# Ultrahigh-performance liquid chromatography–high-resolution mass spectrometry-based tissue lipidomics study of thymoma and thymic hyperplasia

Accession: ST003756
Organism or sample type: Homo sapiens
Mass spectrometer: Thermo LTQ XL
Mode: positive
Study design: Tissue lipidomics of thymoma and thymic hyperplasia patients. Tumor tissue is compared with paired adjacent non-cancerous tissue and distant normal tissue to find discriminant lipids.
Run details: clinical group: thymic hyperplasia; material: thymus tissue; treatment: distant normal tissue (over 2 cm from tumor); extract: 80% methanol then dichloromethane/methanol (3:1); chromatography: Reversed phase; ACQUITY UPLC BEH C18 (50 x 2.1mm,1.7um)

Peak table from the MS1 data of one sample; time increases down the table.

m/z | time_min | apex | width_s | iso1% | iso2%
816.604 | 15.08 | 9.4e3 | 5 | - | -
604.600 | 15.08 | 7.5e3 | 13 | - | -
204.178 | 15.08 | 5.7e3 | 9 | - | -
816.571 | 15.08 | 5.3e3 | 5 | - | -
204.053 | 15.08 | 4.2e3 | 4 | - | -
816.869 | 15.08 | 3.9e3 | 4 | - | -
953.647 | 15.10 | 9.6e3 | 10 | 78 | -
429.157 | 15.10 | 4.6e3 | 17 | - | -
853.651 | 15.10 | 4.1e3 | 11 | 71 | -
649.645 | 15.10 | 4.0e3 | 9 | - | -
797.688 | 15.10 | 4.0e3 | 6 | - | -
925.652 | 15.10 | 3.6e3 | 5 | - | -
667.669 | 15.12 | 3.7e4 | 6 | 40 | 8
710.627 | 15.12 | 2.1e4 | 6 | 39 | -
815.627 | 15.12 | 2.0e4 | 8 | 62 | -
815.770 | 15.12 | 1.8e4 | 8 | 54 | -
815.597 | 15.12 | 9.0e3 | 9 | - | -
1019.638 | 15.12 | 7.1e3 | 8 | 61 | -
980.844 | 15.12 | 5.3e3 | 6 | 72 | -
815.904 | 15.12 | 4.8e3 | 6 | - | -
899.711 | 15.12 | 4.6e3 | 8 | - | -
608.632 | 15.12 | 4.3e3 | 5 | - | -
792.670 | 15.12 | 3.6e3 | 33 | - | -
912.762 | 15.13 | 2.6e4 | 16 | 63 | -
736.642 | 15.13 | 1.3e4 | 9 | 49 | -
682.595 | 15.13 | 1.2e4 | 9 | 48 | -
870.690 | 15.13 | 8.7e3 | 10 | 64 | -
708.611 | 15.13 | 8.2e3 | 10 | 48 | -
273.493 | 15.13 | 6.7e3 | 9 | - | -
701.569 | 15.13 | 5.8e3 | 22 | 50 | -
133.104 | 15.13 | 4.9e3 | 12 | - | -
828.643 | 15.13 | 4.9e3 | 8 | - | -
359.370 | 15.13 | 3.8e3 | 112 | - | -
185.164 | 15.13 | 3.7e3 | 6 | - | -
805.810 | 15.15 | 1.6e4 | 8 | 50 | -
637.658 | 15.15 | 1.6e4 | 9 | 45 | -
268.299 | 15.15 | 6.0e3 | 8 | - | -
549.569 | 15.15 | 4.5e3 | 7 | - | -
747.630 | 15.15 | 4.2e3 | 16 | - | -
198.697 | 15.15 | 3.8e3 | 8 | - | -
